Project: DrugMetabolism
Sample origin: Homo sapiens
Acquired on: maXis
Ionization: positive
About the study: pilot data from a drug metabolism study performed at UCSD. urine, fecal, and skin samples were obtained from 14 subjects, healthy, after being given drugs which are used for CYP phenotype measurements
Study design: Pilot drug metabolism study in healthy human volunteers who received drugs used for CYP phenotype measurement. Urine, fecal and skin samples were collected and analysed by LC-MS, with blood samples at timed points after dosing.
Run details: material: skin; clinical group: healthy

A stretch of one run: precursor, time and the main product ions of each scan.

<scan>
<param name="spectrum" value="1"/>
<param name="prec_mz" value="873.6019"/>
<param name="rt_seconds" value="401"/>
<mzs>88.0426 99.0822 175.1377 219.1478 244.1558 284.2708 289.1749 302.7259 310.0257 310.2801 331.2439 337.0972 427.3253 458.3003 491.4398 505.3372 710.2532 710.8614 792.3749 844.3936 869.6594 870.0461 870.1335 870.6303 870.6766 871.1307 871.6332 873.5999</mzs>
<intensities>4 6 6 5 6 4 5 5 5 7 7 5 6 6 5 7 5 6 5 5 7 5 8 7 11 9 18 100</intensities>
</scan>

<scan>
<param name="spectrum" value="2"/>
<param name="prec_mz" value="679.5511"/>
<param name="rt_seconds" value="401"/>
<mzs>99.0773 115.0708 133.9725 137.1055 149.1281 166.1262 173.1174 187.0791 223.0663 227.1896 233.1147 233.1721 261.1066 261.1895 267.1619 279.1070 283.0966 307.2679 337.1046 338.1047 365.1371 366.1416 367.1613 367.2080 461.0565 663.4493 677.5036 679.5527</mzs>
<intensities>4 3 3 4 3 10 3 3 3 4 3 4 3 3 3 3 3 9 38 6 100 36 3 3 3 4 10 54</intensities>
</scan>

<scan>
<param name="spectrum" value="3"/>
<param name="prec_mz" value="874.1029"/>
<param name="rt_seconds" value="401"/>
<mzs>157.1056 186.1255 204.1466 217.1031 258.1576 261.2311 273.1841 309.2933 331.1806 389.7835 429.2859 505.3311 650.4536 737.4930 822.9479 865.7960 869.6517 870.6135 870.6688 871.1194 871.3612 871.6131 871.6818 871.8469 872.1253 872.4849 872.5955 874.1036</mzs>
<intensities>3 4 3 5 3 3 3 3 3 3 3 3 3 4 4 3 4 4 5 10 4 9 3 3 6 3 31 100</intensities>
</scan>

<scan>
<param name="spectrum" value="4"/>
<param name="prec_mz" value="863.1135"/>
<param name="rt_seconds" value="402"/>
<mzs>99.0739 115.0724 117.0867 157.1047 158.1287 175.1285 185.1053 186.1197 214.1363 215.1421 233.1722 244.1635 272.1929 273.1847 302.2041 360.7520 418.2926 447.2939 503.3185 563.3730 621.4195 677.4467 679.4684 737.5071 795.5497 853.5836 859.0762 859.5828</mzs>
<intensities>24 23 50 41 26 56 25 22 32 35 37 97 25 100 41 22 22 49 22 34 34 26 28 26 24 25 28 39</intensities>
</scan>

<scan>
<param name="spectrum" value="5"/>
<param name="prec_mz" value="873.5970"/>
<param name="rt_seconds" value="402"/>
<mzs>133.0887 177.1262 185.1140 215.1465 217.1055 229.1434 244.1676 273.1859 306.2412 389.2469 447.2985 467.3066 505.3351 563.3923 622.4269 642.4686 737.5032 801.6519 845.5980 869.6700 870.1188 870.6030 870.6691 871.1123 871.6115 871.6829 871.9223 873.6014</mzs>
<intensities>2 2 2 4 2 3 5 3 2 2 5 3 2 2 2 2 2 2 2 8 2 2 4 3 9 3 2 100</intensities>
</scan>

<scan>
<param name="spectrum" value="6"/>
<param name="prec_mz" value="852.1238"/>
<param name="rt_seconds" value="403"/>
<mzs>87.0387 99.0748 101.0937 108.0811 115.0723 117.0874 137.1023 138.1084 157.1187 166.1248 175.1303 204.1526 224.1881 233.1749 262.1936 263.1963 291.2180 309.2227 320.2367 349.7567 359.0290 367.2816 372.1001 387.2825 425.3019 426.3048 715.5278 849.6415</mzs>
<intensities>13 47 42 34 55 86 26 20 16 18 91 27 12 100 53 12 64 14 31 14 15 16 16 21 16 14 14 14</intensities>
</scan>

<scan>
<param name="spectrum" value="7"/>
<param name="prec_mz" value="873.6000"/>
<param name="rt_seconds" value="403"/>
<mzs>117.0871 176.1338 186.1228 215.1415 233.1760 292.1600 302.2023 331.2100 349.2523 360.2525 360.7567 385.2267 447.2949 505.3342 563.3796 619.4023 621.4249 651.4522 862.6097 864.1326 867.4592 869.5966 869.6607 870.6543 871.1201 871.6219 871.6709 873.5984</mzs>
<intensities>2 1 3 1 1 1 3 1 1 1 2 1 2 1 3 2 1 1 1 1 1 1 4 4 10 8 3 100</intensities>
</scan>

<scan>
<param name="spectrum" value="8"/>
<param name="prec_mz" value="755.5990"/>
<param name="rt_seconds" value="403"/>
<mzs>101.0899 145.1142 216.1523 231.0666 239.0928 267.8547 283.2177 284.8788 285.0546 312.2108 389.2657 408.2513 409.2636 423.3554 429.2930 438.2863 443.2662 462.3289 496.3465 505.3409 677.3322 695.4280 739.5598 752.5428 752.6095 753.5732 753.6141 755.5980</mzs>
<intensities>4 3 4 2 2 3 2 3 2 2 3 3 5 3 2 2 2 3 2 3 2 2 2 3 3 3 2 100</intensities>
</scan>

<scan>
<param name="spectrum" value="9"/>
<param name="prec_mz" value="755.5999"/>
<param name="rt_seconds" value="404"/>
<mzs>101.0933 108.0798 116.0698 128.9375 137.1030 227.1996 235.1626 237.1762 279.1726 283.2634 305.8786 327.2000 338.1039 367.2884 443.3190 445.3099 493.3385 495.2763 545.3622 568.1710 751.6137 752.5269 752.6462 753.2950 753.4972 753.5639 753.6202 755.5994</mzs>
<intensities>2 6 2 2 3 3 3 2 2 4 4 2 4 2 2 4 2 3 3 2 3 2 4 2 2 4 8 100</intensities>
</scan>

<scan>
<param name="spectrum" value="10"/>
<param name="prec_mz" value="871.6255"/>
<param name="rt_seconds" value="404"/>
<mzs>117.0880 175.1313 186.1202 215.1416 233.1722 233.2937 244.1621 273.1916 305.8136 331.2106 389.2644 447.2890 505.3456 505.8685 583.8755 621.4193 622.4175 679.4614 680.4636 737.5123 738.5075 795.5434 853.5693 862.6129 868.5677 868.6628 869.6702 871.6260</mzs>
<intensities>49 26 29 40 23 19 27 28 18 21 41 41 23 26 19 40 36 20 19 24 18 31 21 20 21 31 92 100</intensities>
</scan>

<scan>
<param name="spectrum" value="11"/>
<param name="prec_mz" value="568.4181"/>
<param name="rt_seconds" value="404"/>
<mzs>87.0410 101.0930 108.0823 113.0555 115.0770 117.0875 118.0949 137.1031 157.1172 171.1206 175.1331 179.1135 233.1767 234.1819 251.1910 282.2832 291.2162 310.3081 327.3471 411.3604 412.3662 561.2489 565.4443 565.4860 565.5237 566.4795 566.5626 566.6160</mzs>
<intensities>17 16 69 7 10 73 11 28 9 7 23 8 21 11 7 28 16 10 17 100 34 7 7 13 7 8 9 8</intensities>
</scan>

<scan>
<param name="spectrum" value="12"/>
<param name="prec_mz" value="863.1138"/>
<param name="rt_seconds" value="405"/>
<mzs>87.0401 99.0770 101.0924 115.0704 117.0881 157.1015 159.1358 175.1325 186.1239 215.1412 233.1724 244.1654 273.1864 302.2072 302.7121 331.2259 360.2467 389.2557 447.2938 505.3347 563.3765 621.4123 679.4620 737.4973 795.5363 853.5840 859.0832 859.5812</mzs>
<intensities>29 26 37 27 70 25 33 71 75 57 44 100 78 61 27 41 27 37 45 48 59 43 43 40 37 41 27 52</intensities>
</scan>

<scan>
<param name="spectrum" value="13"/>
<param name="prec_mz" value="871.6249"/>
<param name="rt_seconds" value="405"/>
<mzs>87.0410 100.0776 156.0900 181.1215 186.1235 215.1582 264.1783 272.1813 273.1743 331.2332 418.2898 447.2848 448.2921 457.8044 504.3258 505.3358 505.8583 563.3779 621.4240 679.4677 737.5104 762.1147 777.0997 862.6115 863.1165 868.5972 869.6653 871.6268</mzs>
<intensities>17 11 11 11 15 14 15 11 22 12 15 16 12 16 14 12 14 47 23 43 21 11 12 18 15 12 44 100</intensities>
</scan>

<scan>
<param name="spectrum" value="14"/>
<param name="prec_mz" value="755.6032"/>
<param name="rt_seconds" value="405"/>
<mzs>97.0600 99.0746 115.0749 205.2024 206.1427 207.1447 227.1964 233.1819 283.2545 322.1965 330.2266 409.2702 411.3578 438.2590 467.8055 525.3324 553.3732 600.4083 648.4111 678.4573 712.9886 734.6149 735.6252 751.6556 752.6230 753.5760 753.6321 755.6020</mzs>
<intensities>3 4 4 3 3 4 20 3 3 3 3 4 4 3 5 6 4 4 3 3 3 3 4 4 6 5 5 100</intensities>
</scan>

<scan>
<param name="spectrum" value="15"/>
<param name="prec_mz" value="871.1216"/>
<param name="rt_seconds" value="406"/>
<mzs>81.0649 99.0769 101.0923 175.1341 186.1230 206.1430 215.1407 244.1613 273.1901 273.7112 320.2289 331.2292 359.2560 389.2397 429.2813 448.2929 499.6786 505.3629 537.5250 545.3643 563.3795 619.3950 621.4163 737.5161 862.6118 863.6025 867.6644 871.1213</mzs>
<intensities>12 14 13 19 18 14 19 19 26 16 11 16 11 19 12 17 11 12 12 11 19 17 11 20 17 12 19 100</intensities>
</scan>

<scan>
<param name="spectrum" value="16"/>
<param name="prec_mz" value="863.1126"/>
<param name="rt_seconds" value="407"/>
<mzs>81.0251 99.0756 101.0925 117.0874 157.1023 175.1310 186.1245 206.1411 215.1463 233.1738 235.1591 244.1658 273.1872 291.2173 302.2092 331.2308 360.7498 389.2647 418.2957 447.2924 505.3374 563.3762 621.4162 679.4597 680.4684 737.5005 795.5493 853.5785</mzs>
<intensities>24 31 50 60 32 72 100 34 83 45 31 65 72 28 96 51 26 43 22 59 53 54 64 40 28 32 43 31</intensities>
</scan>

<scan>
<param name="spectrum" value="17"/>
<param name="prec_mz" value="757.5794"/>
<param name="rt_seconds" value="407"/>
<mzs>99.0752 173.1175 175.1288 186.1204 227.2004 228.8147 262.2614 331.2307 331.2612 348.2011 383.2069 411.3542 411.4077 467.3112 496.3232 505.3339 538.4654 583.4236 698.4478 699.4603 740.5649 753.6102 754.6147 755.1603 755.4365 755.5459 755.6068 757.5837</mzs>
<intensities>4 5 6 7 6 4 7 8 5 4 5 6 5 5 5 5 5 5 6 5 5 9 11 5 5 6 26 100</intensities>
</scan>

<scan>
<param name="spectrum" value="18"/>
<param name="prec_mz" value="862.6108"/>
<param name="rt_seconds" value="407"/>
<mzs>99.0750 101.0939 117.0871 157.1015 157.1173 175.1307 186.1240 215.1451 233.1737 244.1666 273.1852 302.2056 302.7088 331.2246 360.2507 360.7483 389.2619 418.3013 447.2956 505.3406 563.3745 621.4177 679.4656 680.4669 737.5016 795.5455 853.5712 859.0874</mzs>
<intensities>26 51 59 30 42 54 98 92 44 100 91 77 26 41 43 21 45 19 52 40 36 31 34 32 67 34 23 25</intensities>
</scan>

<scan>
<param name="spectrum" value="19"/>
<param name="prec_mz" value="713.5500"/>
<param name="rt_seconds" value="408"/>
<mzs>115.0727 121.0620 137.1034 173.0945 204.0776 210.0443 242.1392 282.2543 285.2544 302.8562 313.2765 325.1609 385.2495 412.3579 425.3135 455.7980 473.2398 634.4872 645.5106 655.1663 682.0109 692.6776 710.4945 710.5545 710.6062 711.4132 711.5808 713.5568</mzs>
<intensities>4 4 7 4 4 4 4 4 4 4 4 6 4 4 4 4 4 6 4 4 5 4 4 7 7 6 11 100</intensities>
</scan>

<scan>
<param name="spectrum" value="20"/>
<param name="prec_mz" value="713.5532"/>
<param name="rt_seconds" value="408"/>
<mzs>111.1123 117.0871 166.1322 169.0851 201.0143 207.0368 215.1474 247.0543 253.8441 254.1768 279.1179 287.9897 305.1976 362.8828 480.3411 511.4342 543.3837 547.0267 672.0059 693.6155 710.3831 710.5764 710.6079 711.4047 711.4988 711.5714 711.6259 713.5511</mzs>
<intensities>3 7 4 3 2 2 3 3 4 4 3 3 3 3 3 2 3 3 2 2 4 7 6 5 5 12 9 100</intensities>
</scan>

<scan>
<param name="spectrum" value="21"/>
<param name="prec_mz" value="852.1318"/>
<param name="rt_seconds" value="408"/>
<mzs>99.0771 101.0900 108.0820 115.0727 117.0873 137.1067 157.1246 166.1259 175.1315 176.1343 195.1451 196.1518 204.1531 224.1739 233.1764 234.1747 251.1797 262.1945 291.2165 291.7196 300.2202 320.2360 367.2622 378.2755 425.3156 445.1195 599.4338 657.4871</mzs>
<intensities>30 14 39 51 88 26 24 58 59 13 11 12 59 14 100 12 15 55 37 14 11 30 17 11 30 16 14 15</intensities>
</scan>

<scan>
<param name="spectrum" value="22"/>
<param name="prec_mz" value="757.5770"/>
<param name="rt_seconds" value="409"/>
<mzs>87.0343 99.0387 146.0963 157.1210 159.0950 175.1247 186.1297 233.1775 305.8789 322.2319 328.1838 341.1209 369.2737 380.2432 381.2495 411.3647 438.3044 467.8156 503.3950 505.3664 525.3477 567.4970 601.3622 612.8977 754.5894 754.6335 755.5953 757.5825</mzs>
<intensities>9 8 7 9 8 12 15 10 8 9 7 7 7 8 7 11 16 8 8 9 13 12 7 8 11 8 27 100</intensities>
</scan>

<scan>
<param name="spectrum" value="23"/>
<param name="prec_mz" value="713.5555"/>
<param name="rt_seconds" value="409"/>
<mzs>99.0788 117.0896 137.1046 155.1063 185.1320 187.1100 229.2058 233.1820 283.2667 309.2265 369.2323 397.3412 411.3625 458.3263 460.3262 522.3065 631.2057 667.5621 698.1922 709.6058 709.7381 710.4692 710.5793 710.6530 711.4099 711.4686 711.5724 713.5557</mzs>
<intensities>6 4 5 3 3 3 2 3 2 4 2 3 3 3 2 4 3 2 2 2 2 4 3 3 3 3 28 100</intensities>
</scan>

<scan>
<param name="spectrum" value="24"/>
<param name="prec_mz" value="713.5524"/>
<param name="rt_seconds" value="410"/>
<mzs>91.0518 99.0807 117.0872 137.1044 146.0970 166.1255 175.1338 183.0894 213.1113 267.1532 286.8588 298.8801 302.8983 359.2277 383.2090 398.7825 426.7965 430.2672 447.2999 448.2965 621.4081 661.3454 673.4869 710.5539 710.5934 711.4549 711.5783 713.5524</mzs>
<intensities>2 2 4 4 4 2 3 2 2 3 2 2 2 3 2 2 2 2 4 3 3 2 2 4 5 2 51 100</intensities>
</scan>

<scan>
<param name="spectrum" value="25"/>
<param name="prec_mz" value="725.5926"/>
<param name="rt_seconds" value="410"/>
<mzs>99.0756 117.0900 195.1534 203.1078 207.0957 246.8222 266.2661 283.2642 310.1978 331.2276 383.1549 384.2142 389.4669 411.3571 439.2135 440.7779 495.2640 551.3264 607.3959 608.3900 663.4542 664.4509 665.4747 685.4366 687.4429 722.5984 723.5643 725.5880</mzs>
<intensities>5 8 5 5 6 5 5 6 5 5 5 5 5 13 7 6 12 8 10 17 41 19 11 10 6 6 13 100</intensities>
</scan>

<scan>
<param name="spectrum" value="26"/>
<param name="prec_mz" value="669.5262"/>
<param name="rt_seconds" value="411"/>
<mzs>84.0528 115.0716 137.1019 152.9972 205.0476 229.0111 268.2680 279.1537 281.2111 292.2443 365.1523 379.2261 416.2368 429.2315 499.2705 507.3198 507.4183 522.0471 585.5679 607.9861 637.4724 651.4123 651.5305 653.4830 666.4774 667.4143 667.5486 669.5280</mzs>
<intensities>2 2 2 3 2 2 3 2 2 3 2 2 2 2 4 2 6 2 2 2 2 2 3 3 4 2 9 100</intensities>
</scan>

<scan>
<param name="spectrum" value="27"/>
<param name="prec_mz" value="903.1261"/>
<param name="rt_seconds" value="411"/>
<mzs>117.0837 117.0989 121.0236 173.1217 212.1381 233.1840 250.1487 259.0227 263.1238 299.0466 311.7153 337.0988 360.7484 398.4113 447.2908 459.3852 479.3024 505.3218 563.3792 616.9053 737.4727 737.5147 887.5138 899.8817 900.2974 901.5071 901.6191 903.1237</mzs>
<intensities>8 15 12 13 7 7 8 9 7 12 10 7 9 12 8 8 9 9 8 8 7 7 8 10 10 9 69 100</intensities>
</scan>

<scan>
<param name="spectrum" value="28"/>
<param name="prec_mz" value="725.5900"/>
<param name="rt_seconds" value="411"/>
<mzs>217.0946 233.1700 283.0119 298.1860 311.0010 332.2657 361.2342 438.3040 440.1946 495.1982 495.2642 496.2708 551.3348 552.3299 605.8983 607.3073 607.3915 608.3930 663.4531 664.4611 665.4688 666.4856 685.4509 686.4411 706.5451 723.5142 723.5681 725.5952</mzs>
<intensities>4 4 4 4 4 4 4 4 4 5 8 12 6 4 4 7 13 5 49 15 7 4 6 7 5 7 9 100</intensities>
</scan>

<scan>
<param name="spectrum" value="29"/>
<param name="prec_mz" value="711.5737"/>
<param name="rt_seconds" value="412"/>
<mzs>115.0718 151.1141 160.1005 195.1480 196.1205 215.1496 227.1977 244.1744 255.1569 264.9087 273.1850 281.1328 283.0292 283.2627 284.2673 287.2732 320.2420 349.2513 356.0536 365.1275 366.1399 673.6128 690.6959 708.1489 708.5928 709.5288 709.6041 711.5743</mzs>
<intensities>6 2 2 2 2 2 7 3 2 3 4 2 2 2 3 2 2 2 2 5 5 2 2 2 4 2 5 100</intensities>
</scan>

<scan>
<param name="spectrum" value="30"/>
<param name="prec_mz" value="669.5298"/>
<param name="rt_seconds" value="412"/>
<mzs>121.0204 182.0090 193.1507 194.0639 207.1434 223.0129 233.1523 238.9626 283.0714 283.2702 296.2912 303.2246 313.1716 313.2610 325.1902 339.2368 366.1291 404.4173 429.3303 508.4086 604.8449 647.0231 651.5266 652.6231 653.4891 666.5613 667.5623 669.5256</mzs>
<intensities>2 2 2 2 2 2 5 2 2 2 2 2 2 2 2 7 2 2 2 2 2 2 2 5 2 2 9 100</intensities>
</scan>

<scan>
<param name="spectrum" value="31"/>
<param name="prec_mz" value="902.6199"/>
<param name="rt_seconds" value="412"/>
<mzs>97.0585 115.9611 123.0402 157.1127 161.0759 215.1455 280.1755 291.2256 302.2031 304.2991 327.1426 365.1244 505.3351 538.4136 603.3958 619.4030 621.3677 679.4591 736.3654 787.3347 797.4478 853.5770 899.6307 900.0062 900.1406 900.3294 900.6396 902.6182</mzs>
<intensities>4 4 3 4 4 5 5 4 4 4 4 5 5 3 3 3 4 5 3 5 4 3 7 4 10 9 4 100</intensities>
</scan>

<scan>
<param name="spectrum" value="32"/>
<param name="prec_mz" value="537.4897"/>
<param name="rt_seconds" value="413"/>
<mzs>97.0993 117.0911 123.1112 137.0958 149.0621 151.1197 153.1203 228.2008 245.2264 257.2129 262.2457 263.2508 264.2784 267.3014 279.2826 281.2512 281.2891 299.3063 307.1142 357.2098 379.1845 381.7992 426.8028 479.0314 489.8094 519.4351 534.4373 537.4882</mzs>
<intensities>12 10 14 9 11 9 11 9 15 10 19 17 19 13 12 10 16 25 10 13 10 15 10 11 23 10 10 100</intensities>
</scan>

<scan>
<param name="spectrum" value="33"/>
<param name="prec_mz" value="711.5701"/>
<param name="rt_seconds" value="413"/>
<mzs>93.0612 99.0776 99.1113 108.0831 185.1151 225.8157 227.2008 228.2113 232.1616 233.1791 283.2613 284.2647 291.2157 305.8714 365.1354 366.1422 426.3163 438.4294 455.7676 553.4178 679.4665 691.7131 708.5872 708.6437 709.4706 709.5413 709.5848 711.5757</mzs>
<intensities>3 5 3 3 3 3 6 4 3 3 3 3 5 3 10 11 3 3 3 3 5 3 5 3 3 6 4 100</intensities>
</scan>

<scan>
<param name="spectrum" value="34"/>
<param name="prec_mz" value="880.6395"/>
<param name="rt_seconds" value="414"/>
<mzs>99.0755 108.0822 115.0703 117.0884 118.0895 137.1021 157.1202 159.1386 166.1281 173.1156 175.1320 178.1315 195.1471 204.1529 217.1058 224.1711 231.1582 233.1720 234.1759 262.1964 291.2189 345.7336 349.2562 349.7610 378.2774 407.3113 425.3098 541.3980</mzs>
<intensities>55 43 30 80 17 64 54 19 16 17 100 17 18 30 64 18 21 85 31 54 54 19 58 17 21 19 20 24</intensities>
</scan>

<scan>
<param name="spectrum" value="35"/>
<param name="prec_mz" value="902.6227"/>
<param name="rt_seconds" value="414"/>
<mzs>87.0432 99.0776 144.0719 186.1259 233.1415 238.1469 244.1653 247.1671 293.2023 302.2069 340.2197 361.2443 389.2627 447.2910 503.3568 505.3286 619.9453 678.5167 737.5110 779.5528 785.2081 795.5529 895.9988 896.2205 899.6512 900.1327 900.6547 902.6188</mzs>
<intensities>3 6 2 4 2 2 2 2 4 5 2 2 4 5 2 5 2 3 3 2 3 3 3 3 6 8 6 100</intensities>
</scan>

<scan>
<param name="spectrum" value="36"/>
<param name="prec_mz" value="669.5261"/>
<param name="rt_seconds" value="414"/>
<mzs>103.0429 188.1465 227.2097 240.9598 245.1426 261.1252 301.1566 325.1911 325.2227 339.2325 340.2277 351.2475 367.1507 399.2139 401.3265 449.2896 508.4129 561.3696 583.4161 584.0359 588.3625 617.5966 666.4291 666.4645 666.5457 667.5145 667.5745 669.5292</mzs>
<intensities>3 2 5 4 3 3 2 3 4 12 3 3 3 3 2 2 6 3 3 3 3 2 2 3 3 17 9 100</intensities>
</scan>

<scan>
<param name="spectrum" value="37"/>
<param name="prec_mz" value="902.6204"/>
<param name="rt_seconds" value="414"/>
<mzs>99.0769 131.0717 175.1298 215.1440 233.1705 235.1639 243.1356 275.0876 301.2014 302.1895 389.2650 409.2822 536.3706 561.3526 621.4144 737.4890 855.0170 866.2596 893.1495 899.1614 899.6367 899.6746 899.9550 900.1490 900.3786 900.6500 901.0747 902.6218</mzs>
<intensities>3 2 2 3 2 3 2 2 3 2 2 2 2 2 3 3 2 2 2 2 2 3 2 10 2 8 3 100</intensities>
</scan>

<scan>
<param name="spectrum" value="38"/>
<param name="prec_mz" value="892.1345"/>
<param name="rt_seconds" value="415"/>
<mzs>101.0917 117.0881 157.1213 175.1318 186.1207 215.1416 233.1746 244.1668 272.1846 273.1883 301.1979 302.2090 302.7095 331.2291 360.2486 389.2718 390.2563 447.2895 505.3349 563.3772 621.4202 622.4156 679.4611 680.4640 737.5018 795.5415 853.5896 888.0989</mzs>
<intensities>26 44 31 62 79 31 56 45 22 100 23 90 32 60 28 33 23 27 41 41 29 27 28 35 43 38 26 34</intensities>
</scan>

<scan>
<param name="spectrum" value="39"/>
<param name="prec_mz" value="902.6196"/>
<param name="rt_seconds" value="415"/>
<mzs>101.0928 117.0900 123.0431 153.1184 157.1021 157.1246 206.1360 215.1433 233.1732 235.1614 331.2383 389.2943 418.2746 464.2280 505.3387 563.3897 738.5018 795.5498 836.0935 853.5923 892.1418 899.6769 900.1427 900.4020 900.6496 900.7332 900.8212 902.6185</mzs>
<intensities>2 3 2 2 4 2 2 4 3 2 5 3 2 2 2 2 2 3 2 4 2 3 17 2 14 2 2 100</intensities>
</scan>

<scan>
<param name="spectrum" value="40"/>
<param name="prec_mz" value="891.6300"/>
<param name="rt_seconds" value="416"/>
<mzs>99.0773 101.0923 115.0716 117.0884 157.1176 175.1308 186.1241 206.1382 215.1438 233.1723 244.1667 273.1864 302.2058 331.2286 331.7290 360.2538 360.7530 389.2648 447.2910 505.3377 563.3775 621.4147 679.4583 737.5041 795.5441 853.5795 888.1007 888.6118</mzs>
<intensities>30 31 33 85 30 83 69 38 51 46 64 100 75 41 22 38 32 43 32 34 83 36 38 32 31 34 44 24</intensities>
</scan>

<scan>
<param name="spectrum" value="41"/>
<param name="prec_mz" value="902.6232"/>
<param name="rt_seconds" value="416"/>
<mzs>115.0736 157.1002 186.1201 195.1514 233.1760 244.1684 273.1847 293.2000 302.2053 331.2154 332.1818 339.7126 391.1874 461.1923 505.3308 563.3711 679.4637 737.5073 752.3694 761.2454 845.0761 852.9034 865.3097 899.6334 900.1420 900.6502 900.7042 902.6208</mzs>
<intensities>2 4 2 2 3 3 2 2 2 3 2 2 2 1 2 8 1 3 1 1 1 2 2 3 15 10 3 100</intensities>
</scan>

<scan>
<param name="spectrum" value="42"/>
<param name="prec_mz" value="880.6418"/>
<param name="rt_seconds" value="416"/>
<mzs>87.0401 99.0760 101.0930 108.0816 115.0728 117.0877 137.1045 157.1210 159.1352 166.1262 175.1334 176.1349 195.1484 204.1538 217.1021 233.1736 262.1954 291.2156 291.7165 300.2280 309.2310 320.2414 349.2586 367.2685 407.3020 416.8077 425.3148 475.2917</mzs>
<intensities>13 31 24 51 24 100 66 35 18 38 59 16 13 46 15 91 33 60 22 18 18 16 32 13 20 14 20 13</intensities>
</scan>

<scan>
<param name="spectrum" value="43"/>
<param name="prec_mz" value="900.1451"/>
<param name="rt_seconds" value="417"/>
<mzs>81.0279 99.0732 117.0861 157.1146 173.1487 175.1303 186.1221 187.1372 206.1357 233.1710 300.2317 302.2006 302.7120 322.7216 331.2399 365.1424 389.2637 418.7772 505.3581 621.4141 646.2973 679.4615 680.4651 737.5035 782.9186 844.4653 854.5866 900.1487</mzs>
<intensities>28 18 23 44 18 18 22 18 53 22 23 18 20 17 20 17 26 22 21 38 26 36 17 46 18 21 19 100</intensities>
</scan>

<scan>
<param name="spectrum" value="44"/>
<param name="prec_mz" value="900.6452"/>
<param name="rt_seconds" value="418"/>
<mzs>87.0372 99.0769 117.0848 157.1158 166.1317 175.1325 186.1216 219.1736 244.1629 273.1882 291.2158 302.7091 331.2160 505.3322 563.3713 563.4044 621.4289 679.4587 680.4692 737.5118 738.5071 853.5750 884.3289 891.6534 897.6797 898.6088 899.1274 900.6487</mzs>
<intensities>21 25 19 27 25 26 52 19 20 49 24 20 28 39 35 26 30 20 33 27 19 22 20 30 27 20 24 100</intensities>
</scan>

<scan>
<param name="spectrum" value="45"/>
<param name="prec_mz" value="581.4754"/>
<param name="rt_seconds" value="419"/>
<mzs>119.0832 139.1420 165.0878 169.1340 170.1297 179.1447 239.2189 245.2242 246.2549 263.2370 281.2476 282.2497 295.2316 299.2533 301.1187 318.2927 366.1295 395.3884 411.3687 528.3076 547.5265 558.0110 563.3767 563.4991 572.4313 579.3438 579.4924 581.4727</mzs>
<intensities>6 9 6 5 10 6 6 9 6 10 21 11 5 6 7 6 6 6 6 6 6 10 7 12 5 9 11 100</intensities>
</scan>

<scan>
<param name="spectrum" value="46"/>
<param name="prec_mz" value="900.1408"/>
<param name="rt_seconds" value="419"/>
<mzs>117.0902 157.0815 157.1018 179.1431 215.1486 233.1744 244.1649 273.1815 291.2134 331.2159 425.3151 447.2990 496.0453 505.3446 563.3548 613.2894 621.4162 737.4921 753.3281 795.5383 796.5624 853.5752 866.4766 872.8378 892.1573 897.6810 898.1796 900.1461</mzs>
<intensities>36 17 28 14 13 37 15 24 16 17 13 14 14 15 15 14 26 23 13 16 20 15 13 13 17 13 32 100</intensities>
</scan>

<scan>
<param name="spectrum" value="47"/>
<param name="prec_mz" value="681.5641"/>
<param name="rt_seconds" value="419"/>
<mzs>77.0548 108.0816 117.0891 137.1007 166.1253 175.1358 233.1791 284.2639 309.2762 310.2813 320.2318 337.1062 338.1057 341.0874 342.2628 365.1356 366.1444 425.3069 457.2046 513.2635 514.2653 569.3145 625.3852 626.3817 677.2966 679.4249 679.5358 681.5614</mzs>
<intensities>4 7 17 6 4 12 6 6 4 4 4 20 11 5 4 58 14 6 5 15 7 15 24 9 5 7 7 100</intensities>
</scan>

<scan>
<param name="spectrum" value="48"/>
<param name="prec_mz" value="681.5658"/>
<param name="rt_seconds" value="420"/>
<mzs>99.0766 108.0858 115.0692 117.0911 118.0915 137.1060 174.1101 175.1307 176.1329 201.0813 215.1422 227.1926 305.0639 320.2412 337.1041 338.1076 365.1382 366.1375 367.1350 458.1671 487.2372 513.2454 569.3157 593.7849 625.3766 626.4278 677.4318 681.5646</mzs>
<intensities>4 4 7 6 5 5 4 7 4 4 5 4 4 5 41 10 100 10 4 4 4 5 13 4 24 4 4 89</intensities>
</scan>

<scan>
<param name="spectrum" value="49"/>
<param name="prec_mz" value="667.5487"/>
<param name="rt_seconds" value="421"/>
<mzs>97.0922 117.0888 117.9563 137.0533 178.9977 181.0577 227.1276 309.2663 325.1670 327.0790 331.0999 339.2270 372.1734 495.2740 496.2622 497.2758 551.3257 552.3345 562.3074 607.3948 608.3879 609.3790 643.5834 653.6948 664.4568 664.5588 664.6144 667.5483</mzs>
<intensities>3 3 2 3 5 3 3 3 3 5 3 5 3 4 5 3 6 6 3 7 3 3 3 3 10 4 4 100</intensities>
</scan>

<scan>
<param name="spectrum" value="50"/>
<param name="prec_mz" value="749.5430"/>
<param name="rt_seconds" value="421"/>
<mzs>101.0963 108.0828 117.0771 137.1101 166.1227 175.1293 185.1142 195.8029 206.1402 227.2041 260.1484 291.2166 309.2776 313.2724 330.2192 356.2017 407.3210 429.3059 463.2337 484.3318 541.3984 563.3770 580.4234 603.4224 621.4188 631.2486 668.4738 746.8225</mzs>
<intensities>21 100 28 20 20 78 19 24 22 22 30 27 21 22 24 20 23 35 27 20 20 21 25 22 41 24 22 20</intensities>
</scan>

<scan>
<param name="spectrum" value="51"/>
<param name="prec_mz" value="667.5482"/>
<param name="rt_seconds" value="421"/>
<mzs>111.0712 117.0843 185.1185 189.0058 197.0152 223.1420 223.2131 227.2033 273.1883 291.1943 325.1983 339.2283 365.1392 495.2750 496.2686 507.4135 508.4166 508.4476 551.3278 552.3364 607.3910 608.3864 609.4108 643.5828 664.4551 665.4388 665.5500 667.5468</mzs>
<intensities>2 3 2 2 2 2 2 3 2 2 3 3 5 2 2 2 3 2 2 3 2 6 3 2 3 4 3 100</intensities>
</scan>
